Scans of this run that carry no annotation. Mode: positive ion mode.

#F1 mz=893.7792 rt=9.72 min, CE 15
<pre>
861.7269 | 999
667.1157 | 702
842.1729 | 563
826.7300 | 523
811.6903 | 489
821.5975 | 446
873.0366 | 437
891.5302 | 429
838.8520 | 407
884.6607 | 402
835.3050 | 390
886.9363 | 387
891.4596 | 376
86.0951 | 375
</pre>

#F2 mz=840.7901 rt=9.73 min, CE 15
<pre>
796.8531 | 999
828.9675 | 875
836.5690 | 824
762.3050 | 766
716.3945 | 727
129.1017 | 718
818.7715 | 716
798.2541 | 670
761.3443 | 559
807.9893 | 548
820.7129 | 541
807.8887 | 520
726.4249 | 504
70.0644 | 503
</pre>

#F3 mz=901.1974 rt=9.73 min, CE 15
<pre>
857.1359 | 999
832.2482 | 496
836.2835 | 422
888.4756 | 400
843.9837 | 399
843.1942 | 384
835.2607 | 377
888.2323 | 374
710.9995 | 369
847.0060 | 359
848.8585 | 304
120.0812 | 291
875.3000 | 291
884.2424 | 290
</pre>

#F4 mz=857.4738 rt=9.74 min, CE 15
<pre>
846.2560 | 999
852.6003 | 935
139.1620 | 861
795.3397 | 859
854.1789 | 815
816.5199 | 789
825.8318 | 777
799.2054 | 670
852.4764 | 633
847.1934 | 619
73.1006 | 604
813.8807 | 583
839.7574 | 552
791.0295 | 539
</pre>

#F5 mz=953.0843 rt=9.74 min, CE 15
<pre>
923.4990 | 999
950.0447 | 886
943.7783 | 846
891.2452 | 836
923.5146 | 817
853.8401 | 736
945.3541 | 706
931.2417 | 704
938.9900 | 673
950.2490 | 662
940.3754 | 647
951.4390 | 559
931.7089 | 547
926.5464 | 539
</pre>

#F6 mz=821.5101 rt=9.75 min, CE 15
<pre>
120.0798 | 999
815.9254 | 939
669.4979 | 807
818.7369 | 797
684.3546 | 758
817.4184 | 683
764.5534 | 651
86.0977 | 625
804.1407 | 612
665.1639 | 534
802.0316 | 530
129.1015 | 528
803.0968 | 484
811.7676 | 470
</pre>

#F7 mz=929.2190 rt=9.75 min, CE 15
<pre>
885.3229 | 999
780.1669 | 874
925.2224 | 522
920.0511 | 448
926.9785 | 398
846.3069 | 394
800.8159 | 370
772.4831 | 351
844.2099 | 292
891.7075 | 283
748.1766 | 281
120.0816 | 278
875.0507 | 275
913.8168 | 272
</pre>

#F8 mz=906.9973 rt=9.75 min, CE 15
<pre>
829.5095 | 999
857.4942 | 601
877.6458 | 570
725.0725 | 479
900.1098 | 434
892.3638 | 432
773.3958 | 406
763.3943 | 383
898.3989 | 373
885.3219 | 355
773.6392 | 353
880.9447 | 341
845.9358 | 333
889.3770 | 333
</pre>

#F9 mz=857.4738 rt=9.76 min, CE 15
<pre>
686.3486 | 999
136.0743 | 728
775.8317 | 656
706.1730 | 653
855.6927 | 623
833.3229 | 584
803.7894 | 567
800.4537 | 563
851.3397 | 543
120.0815 | 511
849.6240 | 504
786.2765 | 483
815.9376 | 477
830.4042 | 477
</pre>

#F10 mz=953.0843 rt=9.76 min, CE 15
<pre>
950.4943 | 999
930.4918 | 879
888.6713 | 738
912.8067 | 653
951.3610 | 653
822.7204 | 628
949.4184 | 531
949.1288 | 505
164.7989 | 502
943.7594 | 497
941.6937 | 497
916.2209 | 468
951.4565 | 433
882.4014 | 428
</pre>

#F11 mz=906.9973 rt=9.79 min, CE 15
<pre>
848.8168 | 999
752.2779 | 843
903.5208 | 730
822.3886 | 610
807.5742 | 605
770.2043 | 598
900.1959 | 578
805.0377 | 490
863.3938 | 472
784.3469 | 444
902.2968 | 439
790.6949 | 434
784.0605 | 432
737.5847 | 422
</pre>

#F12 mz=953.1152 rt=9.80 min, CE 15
<pre>
950.4172 | 999
925.1089 | 973
822.9980 | 923
929.7679 | 845
945.3179 | 832
891.5819 | 822
843.0860 | 808
895.2590 | 799
928.5891 | 754
865.6399 | 739
794.6159 | 721
887.1887 | 701
861.9786 | 700
860.6978 | 672
</pre>

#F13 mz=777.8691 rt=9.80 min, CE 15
<pre>
761.2002 | 999
749.9828 | 923
684.3580 | 857
85.0474 | 811
651.2074 | 776
181.0617 | 578
732.0455 | 573
486.2486 | 558
526.8147 | 533
329.6783 | 512
771.2080 | 497
710.7648 | 487
755.3770 | 477
673.8181 | 441
</pre>

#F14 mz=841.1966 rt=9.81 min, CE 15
<pre>
194.0277 | 999
213.0423 | 882
839.5036 | 555
765.4131 | 537
771.3937 | 515
824.6274 | 492
748.9436 | 487
129.1017 | 466
120.0797 | 465
820.8080 | 464
86.0977 | 458
783.2653 | 442
746.2128 | 424
798.7056 | 397
</pre>

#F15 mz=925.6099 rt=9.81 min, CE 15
<pre>
910.6613 | 999
896.1193 | 668
898.6530 | 496
828.4946 | 457
919.2154 | 409
834.4984 | 401
836.3280 | 391
129.1031 | 353
797.8690 | 348
845.7428 | 348
851.6716 | 318
910.4819 | 318
895.1328 | 309
864.4603 | 298
</pre>

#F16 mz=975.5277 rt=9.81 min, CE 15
<pre>
907.2468 | 999
972.1544 | 793
971.4572 | 519
831.3361 | 471
955.7885 | 450
968.7806 | 407
958.6009 | 395
942.4935 | 369
963.3051 | 345
793.5399 | 339
969.7554 | 327
730.3843 | 320
791.6113 | 311
916.2095 | 308
</pre>

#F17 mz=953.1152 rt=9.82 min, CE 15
<pre>
932.0172 | 999
953.1083 | 860
909.1440 | 678
906.8886 | 644
944.0310 | 631
941.5610 | 605
903.4457 | 581
951.3107 | 576
901.4738 | 547
947.8626 | 529
949.6998 | 518
923.4609 | 506
760.0719 | 480
861.2662 | 456
</pre>

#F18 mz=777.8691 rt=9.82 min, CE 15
<pre>
676.3439 | 999
129.1013 | 690
765.0378 | 615
690.6389 | 578
770.0930 | 495
711.2116 | 491
596.9590 | 481
686.0516 | 458
625.3123 | 448
717.7226 | 395
679.9878 | 355
721.1606 | 355
761.7338 | 335
769.1416 | 312
</pre>

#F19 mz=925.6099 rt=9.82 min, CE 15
<pre>
735.7388 | 999
910.0529 | 501
795.7268 | 434
878.4564 | 434
911.4688 | 421
866.5746 | 323
129.1018 | 318
918.0204 | 304
921.9541 | 302
791.9246 | 296
787.6507 | 293
719.3762 | 259
817.9406 | 251
691.3997 | 245
</pre>

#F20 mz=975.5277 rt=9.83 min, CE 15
<pre>
866.9867 | 999
775.8721 | 928
808.4441 | 903
768.7038 | 881
952.6866 | 875
953.3746 | 803
862.0649 | 782
916.0703 | 782
893.5733 | 772
952.3231 | 750
935.1681 | 715
807.2865 | 679
972.2892 | 668
829.4496 | 619
</pre>

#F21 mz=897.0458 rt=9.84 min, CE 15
<pre>
878.3569 | 999
857.3344 | 805
876.5004 | 641
285.7763 | 573
864.5757 | 560
839.0721 | 553
840.6566 | 549
880.7222 | 544
861.3732 | 523
875.4348 | 457
809.1166 | 446
894.1375 | 442
891.7841 | 439
770.8328 | 432
</pre>

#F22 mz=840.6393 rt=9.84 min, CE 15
<pre>
829.3219 | 999
762.5357 | 800
817.4673 | 557
837.5937 | 499
129.1007 | 484
787.3859 | 484
734.2078 | 473
824.5182 | 463
213.8458 | 461
836.9685 | 454
84.0798 | 444
671.3613 | 440
840.6310 | 404
771.7618 | 388
</pre>

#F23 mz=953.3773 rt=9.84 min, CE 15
<pre>
951.3638 | 999
919.4840 | 786
730.9516 | 770
944.8707 | 728
874.9098 | 725
950.5860 | 660
847.1746 | 657
927.7037 | 645
924.9493 | 585
946.4963 | 552
799.3843 | 550
887.9048 | 537
929.6883 | 537
942.0780 | 508
</pre>

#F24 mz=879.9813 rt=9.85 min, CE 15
<pre>
827.2610 | 999
830.5883 | 547
829.0981 | 374
767.5015 | 350
848.8096 | 348
783.5391 | 336
759.6202 | 327
752.3502 | 320
865.2018 | 315
798.5981 | 294
688.1255 | 287
853.6404 | 284
801.7838 | 280
839.3889 | 280
</pre>

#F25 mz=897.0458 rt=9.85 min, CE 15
<pre>
736.7109 | 999
811.8407 | 749
892.8548 | 725
815.6306 | 698
885.3699 | 691
884.9443 | 668
881.7917 | 607
857.0851 | 602
782.3528 | 586
186.8845 | 554
881.7094 | 526
851.3516 | 512
876.9792 | 508
891.8574 | 482
</pre>

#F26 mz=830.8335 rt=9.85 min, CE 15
<pre>
120.0813 | 999
823.5277 | 793
731.5308 | 626
676.8146 | 609
824.5778 | 593
782.2490 | 527
664.9569 | 485
791.8340 | 452
691.1129 | 445
820.5302 | 439
646.8643 | 432
591.6260 | 426
643.6049 | 422
608.3497 | 416
</pre>

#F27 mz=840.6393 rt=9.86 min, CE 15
<pre>
715.7043 | 999
772.6612 | 373
838.3279 | 354
830.1172 | 353
212.8810 | 344
770.1619 | 320
693.3841 | 270
823.7409 | 249
680.8878 | 234
707.0556 | 231
640.3549 | 230
777.6644 | 229
120.0801 | 220
803.2062 | 215
</pre>

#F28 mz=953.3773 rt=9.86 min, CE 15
<pre>
771.9512 | 999
946.3560 | 925
919.1164 | 884
947.1693 | 866
834.9689 | 864
802.9525 | 819
941.9706 | 764
832.1971 | 564
129.1021 | 542
865.3278 | 539
935.2745 | 531
935.4923 | 525
900.2475 | 517
927.1426 | 515
</pre>

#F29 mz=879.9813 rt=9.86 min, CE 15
<pre>
789.5943 | 999
824.3618 | 916
827.7416 | 799
801.0593 | 795
871.9344 | 698
129.1026 | 694
826.4358 | 574
800.8667 | 557
756.6653 | 498
728.6918 | 470
860.1112 | 467
856.4380 | 439
825.8920 | 432
783.1906 | 408
</pre>

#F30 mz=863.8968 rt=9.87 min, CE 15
<pre>
822.3060 | 999
218.8460 | 976
792.2006 | 699
742.8113 | 645
853.0152 | 587
84.0592 | 585
110.9993 | 549
847.6041 | 502
60.0613 | 500
792.4937 | 402
181.0786 | 395
856.7467 | 394
845.6027 | 366
777.9604 | 356
</pre>

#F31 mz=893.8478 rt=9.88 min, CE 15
<pre>
839.9348 | 999
891.2205 | 986
880.8107 | 872
869.6780 | 805
859.0486 | 747
892.1266 | 744
832.6287 | 716
754.3137 | 700
886.5882 | 692
779.9583 | 682
129.1017 | 676
86.0958 | 663
874.5204 | 627
845.0836 | 606
</pre>

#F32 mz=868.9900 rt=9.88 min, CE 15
<pre>
866.3888 | 999
825.3120 | 865
850.6842 | 856
851.3049 | 651
801.4134 | 642
129.1014 | 602
860.6602 | 555
763.7399 | 552
825.6993 | 546
855.8846 | 482
769.3954 | 473
813.4650 | 473
781.7719 | 470
84.0813 | 456
</pre>

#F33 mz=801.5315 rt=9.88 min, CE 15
<pre>
767.7911 | 999
158.8402 | 872
743.6402 | 780
129.1025 | 680
646.2213 | 653
797.4823 | 577
412.1813 | 542
704.7054 | 507
120.0828 | 484
640.9248 | 450
793.4308 | 427
793.2352 | 419
772.6323 | 415
104.0544 | 413
</pre>

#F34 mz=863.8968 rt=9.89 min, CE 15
<pre>
715.2655 | 999
734.0511 | 924
142.0572 | 908
847.3746 | 865
835.9973 | 852
766.5671 | 774
752.9346 | 699
793.8422 | 685
855.8065 | 685
826.6411 | 666
827.6971 | 650
136.0746 | 588
835.5275 | 571
553.1360 | 557
</pre>

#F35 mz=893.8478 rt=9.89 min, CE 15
<pre>
885.1263 | 999
840.7062 | 707
886.3945 | 566
817.9512 | 527
848.1454 | 478
878.8268 | 477
888.9408 | 468
817.9924 | 463
813.1179 | 441
816.8490 | 441
625.9666 | 375
86.0963 | 366
869.8857 | 365
136.0735 | 362
</pre>

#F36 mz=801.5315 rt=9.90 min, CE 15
<pre>
690.8835 | 999
799.9748 | 843
766.1518 | 813
664.8128 | 748
395.0733 | 733
707.4982 | 668
744.2537 | 653
84.0805 | 648
120.0795 | 639
596.0834 | 598
674.9055 | 578
753.7604 | 562
629.9275 | 542
676.0018 | 532
</pre>

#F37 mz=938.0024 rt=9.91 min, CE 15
<pre>
895.5582 | 999
924.2917 | 871
894.9411 | 834
106.0149 | 831
893.3303 | 829
818.2863 | 820
935.0742 | 811
898.1262 | 768
878.7651 | 588
813.3984 | 544
928.0213 | 523
922.7729 | 505
920.2026 | 488
52.9298 | 481
</pre>

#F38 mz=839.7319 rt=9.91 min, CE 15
<pre>
831.6135 | 999
735.2587 | 987
822.0748 | 955
788.8127 | 886
831.2087 | 822
831.8593 | 778
129.1020 | 725
682.0113 | 721
822.2863 | 705
687.0461 | 681
772.7278 | 681
617.8286 | 660
805.2284 | 653
762.3878 | 608
</pre>

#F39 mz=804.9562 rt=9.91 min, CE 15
<pre>
741.6590 | 999
359.0687 | 701
788.9211 | 629
120.0807 | 606
781.4097 | 505
769.7136 | 497
479.2478 | 471
731.4279 | 438
785.7800 | 427
790.1357 | 399
730.9738 | 362
717.0759 | 354
609.9296 | 351
692.0568 | 345
</pre>

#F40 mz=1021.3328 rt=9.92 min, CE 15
<pre>
1009.8925 | 999
888.4457 | 975
975.0959 | 703
1012.4100 | 699
981.4504 | 638
1008.5951 | 636
1013.1847 | 613
1017.8304 | 609
962.6419 | 608
1002.8192 | 597
974.5425 | 543
722.8683 | 495
983.7493 | 495
922.7545 | 457
</pre>

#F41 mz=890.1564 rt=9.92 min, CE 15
<pre>
827.3333 | 999
809.1525 | 866
877.1315 | 827
868.3297 | 749
770.1141 | 629
857.9506 | 585
862.2959 | 561
786.0944 | 544
801.4844 | 539
84.0803 | 515
829.6665 | 501
526.0822 | 498
838.0499 | 487
871.1826 | 482
</pre>

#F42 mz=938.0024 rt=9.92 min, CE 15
<pre>
805.5637 | 999
880.2507 | 616
922.3788 | 591
839.6245 | 523
936.3546 | 521
792.7860 | 474
785.9464 | 458
802.2423 | 453
900.1058 | 424
922.4896 | 354
860.0442 | 345
874.2490 | 336
586.0607 | 334
727.1570 | 331
</pre>

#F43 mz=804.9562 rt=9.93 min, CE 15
<pre>
556.1198 | 999
717.5912 | 951
698.3889 | 888
788.9711 | 883
74.0612 | 777
709.1378 | 761
737.6096 | 761
621.3214 | 756
718.5251 | 735
747.7758 | 687
798.1489 | 677
781.7318 | 619
671.3819 | 571
641.0593 | 560
</pre>

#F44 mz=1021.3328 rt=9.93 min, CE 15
<pre>
781.8143 | 999
996.4606 | 959
1009.0658 | 919
713.2679 | 695
973.0533 | 615
1007.9586 | 553
980.6985 | 529
1011.0659 | 515
959.2618 | 495
447.7105 | 485
968.1854 | 471
941.0414 | 455
959.7490 | 450
923.0309 | 447
</pre>

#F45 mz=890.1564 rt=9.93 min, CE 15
<pre>
702.6334 | 999
745.6419 | 814
864.0257 | 759
120.0801 | 754
411.3827 | 709
804.0110 | 674
721.0251 | 664
779.1867 | 619
885.9391 | 610
876.8208 | 578
839.4219 | 549
857.0090 | 536
822.9498 | 523
827.1948 | 517
</pre>

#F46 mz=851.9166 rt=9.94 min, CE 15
<pre>
436.8215 | 999
134.9053 | 723
137.0913 | 695
811.6844 | 493
239.2163 | 425
798.7788 | 421
85.8859 | 419
850.0214 | 412
831.1714 | 396
806.3450 | 392
846.7929 | 352
842.9940 | 342
849.6160 | 317
774.7178 | 302
</pre>

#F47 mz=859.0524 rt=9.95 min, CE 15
<pre>
809.8491 | 999
795.0038 | 972
740.4425 | 888
136.0766 | 685
724.1326 | 674
840.8638 | 653
688.4540 | 606
775.4097 | 606
853.4553 | 579
748.5352 | 550
853.2321 | 544
826.3096 | 534
771.0013 | 501
812.6006 | 495
</pre>

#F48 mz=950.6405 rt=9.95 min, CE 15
<pre>
940.1599 | 999
904.9905 | 923
912.7099 | 876
919.2795 | 869
814.8888 | 821
924.1150 | 664
945.9515 | 655
926.7566 | 596
908.6030 | 574
913.9812 | 550
909.2169 | 508
781.1642 | 506
926.6022 | 501
818.7990 | 487
</pre>

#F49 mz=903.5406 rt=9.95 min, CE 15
<pre>
896.8803 | 999
836.8116 | 548
883.3630 | 542
883.5784 | 542
745.4390 | 491
172.8870 | 481
791.7363 | 470
862.6104 | 435
845.9757 | 431
733.0641 | 422
862.2703 | 389
847.9031 | 380
776.2758 | 360
794.6822 | 338
</pre>

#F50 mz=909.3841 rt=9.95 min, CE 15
<pre>
878.0704 | 999
896.3678 | 755
704.7676 | 691
757.7238 | 688
120.0788 | 629
770.5436 | 617
903.6197 | 579
882.3843 | 574
826.0135 | 560
848.1003 | 523
809.1117 | 518
892.1190 | 510
891.8362 | 478
778.4819 | 468
</pre>

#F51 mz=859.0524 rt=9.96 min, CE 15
<pre>
780.7615 | 999
849.4020 | 765
679.9000 | 743
740.0859 | 739
683.3807 | 717
850.4890 | 658
761.2106 | 639
793.5614 | 624
799.1990 | 572
754.5325 | 561
709.4414 | 553
797.6573 | 553
829.1155 | 542
727.7523 | 531
</pre>

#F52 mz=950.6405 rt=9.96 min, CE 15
<pre>
914.3378 | 999
925.4904 | 751
813.4014 | 556
940.3413 | 528
897.3990 | 491
685.0964 | 467
846.0774 | 452
904.9028 | 348
120.0802 | 329
947.9226 | 322
758.8415 | 320
627.6317 | 279
927.0778 | 279
814.6313 | 269
</pre>

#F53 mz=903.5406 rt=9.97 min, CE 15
<pre>
885.1492 | 999
891.1426 | 555
870.0532 | 544
862.0709 | 511
818.8305 | 465
900.5057 | 436
110.0702 | 428
895.8919 | 419
766.3626 | 417
856.0405 | 413
813.8771 | 394
894.2701 | 394
493.1178 | 384
856.7085 | 363
</pre>

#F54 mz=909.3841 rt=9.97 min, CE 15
<pre>
856.6033 | 999
810.1185 | 677
894.8158 | 613
903.0127 | 563
869.8922 | 552
907.7475 | 497
876.5846 | 489
563.9519 | 478
779.6614 | 473
894.2136 | 465
864.9035 | 462
857.3085 | 457
694.6696 | 441
821.4434 | 426
</pre>

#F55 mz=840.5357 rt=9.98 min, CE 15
<pre>
752.6628 | 999
810.3591 | 858
120.1199 | 786
761.2553 | 656
821.3025 | 630
768.3049 | 620
831.1777 | 480
815.6189 | 460
96.9242 | 459
53.0682 | 457
192.8305 | 437
827.0428 | 434
170.9003 | 433
829.9753 | 429
</pre>

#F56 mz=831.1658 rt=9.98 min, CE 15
<pre>
759.2436 | 999
723.7953 | 965
684.2366 | 902
824.6380 | 874
812.0914 | 846
738.3921 | 840
655.8726 | 812
778.9148 | 783
136.0755 | 772
816.3930 | 766
752.3618 | 732
804.0298 | 693
728.8850 | 676
822.9697 | 670
</pre>

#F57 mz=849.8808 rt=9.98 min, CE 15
<pre>
782.7323 | 999
723.3734 | 776
838.2696 | 675
788.3082 | 661
802.9092 | 645
817.8638 | 642
800.0305 | 563
120.0812 | 544
620.6471 | 518
744.5197 | 481
159.0922 | 410
661.3159 | 410
789.4034 | 406
824.3942 | 406
</pre>

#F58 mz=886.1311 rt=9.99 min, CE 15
<pre>
726.1254 | 999
792.6566 | 663
852.2786 | 565
355.8352 | 512
830.3281 | 481
730.7315 | 400
655.2109 | 392
843.2698 | 343
813.5278 | 336
864.5377 | 334
807.0156 | 320
864.0275 | 320
814.3483 | 316
788.2637 | 314
</pre>

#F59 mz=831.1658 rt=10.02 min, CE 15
<pre>
803.4079 | 999
733.8441 | 606
771.4096 | 516
120.0789 | 475
86.0980 | 418
638.3491 | 373
129.1031 | 347
746.8907 | 340
584.3056 | 336
88.0402 | 322
534.7474 | 316
733.2581 | 310
84.0825 | 306
540.2760 | 294
</pre>

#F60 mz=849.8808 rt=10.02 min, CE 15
<pre>
796.3163 | 999
120.0816 | 899
593.2362 | 814
355.1280 | 687
802.7728 | 608
663.6489 | 602
814.8414 | 581
752.3971 | 571
654.8032 | 550
766.7521 | 491
520.7310 | 486
553.9404 | 481
619.7418 | 455
603.8408 | 439
</pre>

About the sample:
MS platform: Waters SYNAPT G2-S
